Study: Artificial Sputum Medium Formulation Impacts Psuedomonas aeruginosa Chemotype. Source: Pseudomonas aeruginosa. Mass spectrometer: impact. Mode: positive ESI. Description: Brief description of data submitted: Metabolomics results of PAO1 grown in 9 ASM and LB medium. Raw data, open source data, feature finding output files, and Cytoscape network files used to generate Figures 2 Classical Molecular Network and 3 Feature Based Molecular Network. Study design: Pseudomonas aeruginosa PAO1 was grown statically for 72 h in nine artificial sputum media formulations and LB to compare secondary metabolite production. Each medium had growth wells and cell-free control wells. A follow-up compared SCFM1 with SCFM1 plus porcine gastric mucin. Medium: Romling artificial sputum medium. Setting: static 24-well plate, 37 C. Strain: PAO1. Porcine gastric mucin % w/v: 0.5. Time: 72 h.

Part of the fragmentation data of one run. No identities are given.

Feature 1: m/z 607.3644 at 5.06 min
157.078   3; 197.066   3; 210.077   12; 211.091   3; 212.091   4; 254.174   3; 263.116   3; 293.118   4; 317.243   3; 323.264   3; 364.171   4; 405.236   5; 429.234   3; 455.246   3; 592.348   5; 593.352   3; 594.361   3; 607.364   100

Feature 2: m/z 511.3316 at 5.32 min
159.070   4; 242.153   5; 244.169   67; 245.173   14; 266.151   62; 267.155   18; 268.169   100; 269.172   15

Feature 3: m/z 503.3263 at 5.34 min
242.153   8; 244.169   100; 245.172   16; 260.164   77; 261.167   13

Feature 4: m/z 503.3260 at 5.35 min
242.153   7; 244.169   100; 245.172   17; 260.164   82; 261.167   14

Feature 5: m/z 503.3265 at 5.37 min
242.153   7; 244.169   100; 245.172   18; 260.164   83; 261.167   14

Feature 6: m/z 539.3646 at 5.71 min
182.085   4; 186.050   4; 256.171   7; 258.184   13; 260.167   6; 268.174   4; 270.185   100; 270.215   5; 271.187   17; 280.136   4; 281.140   4; 282.147   64; 283.149   7; 284.165   7; 286.183   9

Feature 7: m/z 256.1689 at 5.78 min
146.061   14; 159.068   100; 160.074   6; 172.075   44; 173.082   10; 174.055   11; 175.063   33; 176.069   4; 184.076   48; 185.083   29; 186.054   75; 186.089   12; 188.071   9; 198.091   7; 200.072   4; 201.078   4; 202.085   5; 256.169   72

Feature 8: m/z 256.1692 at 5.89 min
146.061   10; 159.068   100; 160.074   5; 168.081   7; 172.076   44; 173.083   6; 174.055   5; 175.063   23; 184.075   53; 185.082   30; 186.054   66; 186.090   12; 188.071   8; 198.092   3; 200.070   7; 201.078   3; 202.087   5; 256.169   69

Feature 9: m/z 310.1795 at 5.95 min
158.060   55; 159.068   27; 172.076   11; 175.064   10; 176.073   11; 183.065   9; 184.075   100; 185.082   24; 186.055   90; 186.094   8; 187.059   18; 196.077   7; 198.093   12; 200.068   9; 201.078   17; 210.086   7; 224.108   9; 310.180   49

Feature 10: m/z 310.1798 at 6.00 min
130.065   11; 156.084   5; 158.061   51; 159.068   13; 160.075   5; 172.076   10; 176.072   6; 183.067   7; 184.075   39; 185.082   28; 186.054   100; 187.061   12; 196.075   6; 198.096   5; 201.077   8; 210.081   6; 224.107   5; 310.181   28

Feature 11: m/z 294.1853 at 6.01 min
107.088   13; 146.062   8; 159.067   100; 160.075   18; 172.076   17; 173.083   8; 183.068   11; 184.076   36; 185.084   41; 186.088   9; 193.028   51; 196.016   13; 198.091   12; 210.090   15; 224.110   10; 225.114   7; 264.141   8; 294.186   78

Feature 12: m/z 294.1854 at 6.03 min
158.063   15; 159.068   100; 160.073   26; 160.974   8; 172.076   17; 183.068   7; 184.076   38; 185.086   15; 186.091   8; 193.028   40; 196.017   11; 198.089   8; 210.092   13; 220.052   11; 225.112   7; 250.143   7; 277.135   8; 294.186   57

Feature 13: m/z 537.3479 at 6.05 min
268.169   100; 269.173   20; 270.185   38; 271.188   5

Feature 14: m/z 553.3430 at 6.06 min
268.169   100; 269.173   21; 270.185   23; 271.189   4; 286.180   99; 287.184   17; 290.152   7

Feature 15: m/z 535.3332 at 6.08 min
268.169   100; 269.173   16; 270.185   28

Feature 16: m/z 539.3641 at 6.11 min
268.170   78; 269.173   25; 270.185   100; 271.189   22; 272.193   3

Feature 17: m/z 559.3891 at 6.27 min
270.184   37; 271.187   8; 272.200   100; 273.204   17; 288.195   94; 289.198   19

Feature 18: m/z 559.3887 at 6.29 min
270.184   44; 271.188   10; 272.200   100; 273.204   19; 288.195   96; 289.198   17

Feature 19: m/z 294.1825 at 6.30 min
129.962   4; 130.067   4; 158.065   7; 159.068   78; 160.074   8; 172.075   100; 173.082   32; 183.066   7; 184.074   44; 185.082   37; 186.088   10; 198.092   13; 199.098   7; 209.068   7; 210.094   7; 225.115   18; 226.125   5; 294.185   43

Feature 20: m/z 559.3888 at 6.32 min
270.185   40; 271.188   11; 272.200   100; 273.204   22; 288.195   88; 289.199   16; 292.167   15; 294.182   6

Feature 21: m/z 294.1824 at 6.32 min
159.067   100; 160.076   11; 172.075   23; 173.082   9; 183.066   7; 184.075   40; 185.082   16; 186.089   7; 196.078   8; 197.080   4; 198.092   12; 199.095   7; 210.089   11; 212.105   6; 224.107   10; 225.117   9; 276.162   4; 294.185   19

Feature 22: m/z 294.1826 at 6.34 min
81.070   3; 145.053   3; 159.067   100; 160.074   16; 172.076   13; 183.068   10; 184.076   35; 185.084   19; 186.091   7; 196.072   3; 197.084   6; 198.091   24; 199.098   4; 210.090   9; 211.098   11; 224.107   5; 225.118   3; 294.186   6

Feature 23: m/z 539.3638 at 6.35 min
270.185   100; 271.188   15; 272.200   46; 273.204   3

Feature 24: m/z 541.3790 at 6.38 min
270.185   100; 271.188   21; 272.201   93; 273.204   13

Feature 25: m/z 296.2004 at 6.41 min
158.060   4; 159.068   100; 160.073   16; 172.075   14; 183.068   6; 184.075   31; 185.082   19; 186.089   5; 197.082   4; 198.090   10; 199.096   3; 210.091   6; 211.099   5; 212.106   4; 296.201   97

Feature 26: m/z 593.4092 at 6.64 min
296.200   43; 297.204   10; 298.216   100; 299.219   16

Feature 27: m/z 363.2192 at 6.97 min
57.988   3; 71.088   7; 73.030   19; 77.007   4; 85.101   5; 105.001   100; 106.004   5; 106.995   5; 139.111   4; 159.012   6; 177.021   27; 195.030   4; 197.071   7; 200.129   3; 227.102   3; 237.100   3; 329.169   3

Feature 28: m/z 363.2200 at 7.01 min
71.087   5; 73.030   13; 85.103   11; 105.001   100; 106.004   5; 106.997   3; 177.022   11; 195.031   3

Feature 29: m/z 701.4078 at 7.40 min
169.047   2; 184.073   8; 211.131   2; 239.163   3; 315.105   21; 316.109   3; 333.118   2; 357.190   1; 385.221   2; 409.293   27; 410.295   5; 503.248   6; 504.255   2; 531.280   5; 532.284   2; 555.351   9; 556.353   3; 701.409   100

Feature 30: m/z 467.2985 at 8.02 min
155.067   10; 159.081   3; 163.115   3; 167.009   4; 183.100   4; 211.081   4; 279.158   9; 281.106   3; 297.167   25; 298.172   7; 307.185   9; 323.197   3; 325.198   40; 326.200   13; 335.159   4; 335.220   10; 353.231   13; 467.299   100

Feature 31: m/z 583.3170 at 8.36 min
137.005   2; 173.075   4; 184.078   3; 195.098   3; 251.094   3; 254.045   3; 255.090   3; 260.168   4; 284.165   2; 286.179   4; 324.235   3; 345.160   7; 394.170   3; 435.354   3; 525.896   3; 540.244   2; 581.365   10; 583.318   100

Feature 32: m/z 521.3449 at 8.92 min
183.099   3; 210.077   2; 237.147   4; 260.163   2; 307.186   16; 308.193   2; 325.200   3; 335.220   3; 351.214   3; 353.229   3; 354.233   2; 361.236   3; 379.245   43; 380.248   10; 501.373   2; 519.261   6; 519.381   1; 521.345   100

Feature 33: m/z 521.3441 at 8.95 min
165.088   3; 237.146   8; 307.188   21; 308.193   4; 351.212   4; 361.238   2; 379.245   44; 380.248   8; 381.255   2; 501.378   2; 519.262   6; 521.345   100

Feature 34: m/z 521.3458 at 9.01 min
165.089   2; 211.130   3; 237.147   10; 260.164   4; 307.189   24; 308.192   7; 335.219   3; 351.216   14; 361.237   2; 363.259   2; 379.246   45; 380.248   11; 381.252   2; 395.207   2; 396.217   2; 501.376   4; 519.259   7; 521.345   100

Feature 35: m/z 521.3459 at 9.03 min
237.147   8; 260.164   4; 261.170   2; 307.189   19; 308.193   2; 325.199   2; 333.206   3; 351.214   16; 352.217   4; 361.234   5; 379.245   30; 380.251   6; 381.253   2; 407.278   3; 501.377   4; 519.267   5; 519.399   2; 521.345   100

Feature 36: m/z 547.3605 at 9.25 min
183.099   5; 205.081   4; 211.091   6; 233.113   18; 260.166   3; 263.161   11; 307.188   18; 308.191   7; 325.202   5; 375.208   3; 377.232   7; 387.252   8; 405.261   36; 406.264   7; 407.270   5; 489.312   3; 510.392   3; 547.361   100

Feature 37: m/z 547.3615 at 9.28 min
62.984   10; 147.119   5; 205.081   31; 211.091   7; 215.102   5; 233.113   100; 234.115   18; 261.146   14; 286.179   6; 288.194   6; 298.350   7; 375.212   10; 377.228   5; 387.249   5; 403.244   9; 405.261   6; 545.340   9; 547.361   47

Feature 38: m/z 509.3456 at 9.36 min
135.118   4; 183.101   6; 184.101   3; 212.095   5; 258.172   7; 290.056   3; 321.205   14; 322.206   5; 325.200   11; 338.305   8; 349.236   24; 350.237   10; 353.230   22; 354.232   4; 408.324   4; 507.326   4; 507.370   4; 509.346   100

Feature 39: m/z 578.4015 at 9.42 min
157.073   2; 196.127   2; 197.081   2; 212.089   3; 261.166   3; 266.134   4; 267.140   4; 268.169   3; 288.199   2; 298.180   3; 319.160   2; 322.202   2; 323.162   2; 340.229   3; 526.895   2; 548.847   2; 576.378   3; 578.403   100

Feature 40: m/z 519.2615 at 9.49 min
146.981   3; 181.158   4; 186.077   5; 205.122   3; 207.056   4; 233.160   3; 240.140   10; 260.162   19; 261.168   4; 298.348   4; 363.253   4; 385.712   3; 408.139   3; 420.346   3; 516.038   3; 517.368   4; 517.398   4; 519.260   100

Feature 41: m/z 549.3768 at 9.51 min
165.088   2; 185.080   2; 193.119   2; 237.146   4; 238.151   2; 270.169   2; 335.219   12; 336.226   2; 353.234   2; 361.234   4; 378.301   2; 379.245   26; 380.249   4; 389.267   2; 407.278   20; 408.281   6; 547.375   2; 549.376   100

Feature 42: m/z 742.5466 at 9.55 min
184.074   4; 184.132   7; 186.150   3; 240.159   5; 258.170   64; 259.173   9; 313.274   5; 467.374   4; 484.390   4; 552.428   3; 554.434   3; 570.435   32; 571.438   11; 572.443   4; 603.531   12; 604.536   3; 605.562   5; 742.546   100

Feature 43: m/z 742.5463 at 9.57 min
86.061   2; 155.106   3; 166.122   2; 168.138   4; 172.134   3; 184.132   8; 240.158   9; 258.169   67; 259.173   11; 484.400   2; 496.400   5; 552.428   4; 570.436   26; 571.441   10; 603.534   6; 604.536   3; 605.550   4; 742.545   100

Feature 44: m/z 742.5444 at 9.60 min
166.124   3; 184.132   7; 186.146   4; 210.149   3; 240.160   12; 258.170   65; 259.172   11; 260.177   3; 314.196   2; 467.373   3; 484.400   2; 552.430   4; 570.437   33; 571.440   10; 572.438   3; 603.535   7; 605.550   7; 742.545   100

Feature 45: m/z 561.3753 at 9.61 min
85.064   2; 221.090   2; 249.107   5; 271.180   3; 284.165   10; 286.179   9; 294.136   2; 300.146   4; 302.155   23; 303.161   6; 391.246   3; 519.261   19; 520.266   4; 521.263   3; 559.375   3; 559.415   4; 559.522   7; 561.378   100

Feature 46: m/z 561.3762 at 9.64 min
95.087   25; 137.056   20; 165.126   18; 181.086   35; 181.119   29; 197.079   43; 251.128   50; 260.164   36; 282.275   24; 284.166   27; 286.185   23; 313.275   31; 388.242   20; 448.268   100; 519.268   39; 525.899   27; 559.439   27; 559.517   56

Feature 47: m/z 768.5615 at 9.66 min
166.122   4; 172.133   4; 184.074   3; 184.133   9; 186.147   4; 232.062   3; 240.163   4; 258.170   66; 259.173   9; 314.195   5; 493.385   2; 510.410   3; 522.414   3; 578.443   3; 596.453   29; 597.458   12; 598.459   3; 768.562   100

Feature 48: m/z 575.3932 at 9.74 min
85.104   1; 95.086   1; 109.103   1; 211.132   2; 263.163   9; 288.197   2; 313.269   2; 314.215   2; 335.220   13; 336.220   4; 387.252   3; 405.262   26; 406.260   4; 415.287   2; 433.293   18; 434.286   2; 573.389   1; 575.392   100

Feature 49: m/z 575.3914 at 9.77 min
211.130   3; 233.116   1; 260.164   2; 263.163   7; 264.169   2; 335.218   10; 336.223   5; 353.231   2; 379.241   1; 387.251   7; 388.257   1; 405.264   15; 406.265   4; 415.283   2; 433.294   23; 434.298   6; 435.301   1; 575.392   100

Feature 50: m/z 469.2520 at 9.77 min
153.057   7; 155.107   8; 183.057   7; 210.116   7; 212.108   12; 227.028   19; 229.043   20; 241.044   60; 242.043   15; 243.892   7; 255.058   15; 260.165   14; 261.163   6; 283.058   17; 301.064   68; 302.068   10; 467.382   6; 469.251   100

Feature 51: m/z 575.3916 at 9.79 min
95.085   2; 165.090   2; 183.097   2; 211.131   3; 233.113   4; 263.161   6; 335.220   9; 336.222   3; 353.230   3; 361.233   2; 387.245   3; 405.259   9; 406.266   3; 423.239   2; 433.294   34; 434.299   10; 519.267   2; 575.392   100

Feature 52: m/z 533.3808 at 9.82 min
195.102   2; 251.048   2; 251.125   4; 274.190   1; 282.274   1; 305.132   1; 320.189   1; 339.292   3; 363.171   7; 364.172   2; 419.238   3; 433.252   2; 475.296   3; 495.298   7; 531.282   2; 531.380   2; 531.419   2; 533.381   100

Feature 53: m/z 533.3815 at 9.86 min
123.082   20; 125.096   41; 134.043   21; 135.115   26; 153.125   37; 154.130   21; 210.077   19; 251.050   28; 307.110   46; 349.237   100; 353.230   39; 363.173   93; 377.186   27; 377.267   26; 381.261   24; 419.237   36; 495.301   83; 533.387   92

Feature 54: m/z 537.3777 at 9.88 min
211.131   3; 258.148   6; 260.166   7; 282.278   8; 321.205   3; 349.234   22; 350.239   5; 353.228   13; 354.233   4; 363.171   5; 377.264   7; 378.268   3; 381.263   12; 382.268   3; 497.279   20; 498.285   5; 535.399   3; 537.376   100

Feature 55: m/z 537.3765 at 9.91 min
183.099   7; 258.150   11; 260.164   26; 282.279   24; 286.179   19; 299.305   8; 307.112   10; 321.206   10; 349.237   9; 363.172   11; 364.174   9; 377.267   13; 381.259   16; 441.218   10; 497.280   54; 498.284   21; 535.396   14; 537.376   100

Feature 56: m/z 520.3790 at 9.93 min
183.069   7; 184.074   5; 240.137   100; 241.142   23; 242.146   3; 260.165   28; 261.168   4

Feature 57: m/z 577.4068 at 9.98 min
123.118   2; 211.130   3; 237.146   5; 265.177   2; 335.220   3; 361.239   2; 363.251   8; 379.248   4; 389.267   4; 390.277   2; 407.276   26; 408.281   6; 435.309   11; 436.311   2; 467.254   2; 575.416   2; 575.501   2; 577.407   100

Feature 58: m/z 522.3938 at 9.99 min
240.137   3; 242.152   4; 258.148   4; 260.164   100; 261.168   20; 522.395   4

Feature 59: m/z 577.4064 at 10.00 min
165.090   2; 193.120   2; 237.146   6; 238.147   2; 260.163   2; 298.180   1; 363.251   12; 364.256   5; 379.248   5; 380.249   3; 381.259   3; 389.275   1; 390.266   1; 407.276   32; 408.280   8; 435.307   6; 575.509   2; 577.406   100

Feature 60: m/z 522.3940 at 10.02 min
81.073   3; 135.117   3; 159.067   11; 210.092   3; 240.139   7; 242.154   89; 243.156   26; 258.152   3; 260.164   100; 261.167   33; 266.153   3; 269.171   3; 272.191   5; 520.266   14; 520.374   3; 522.389   13
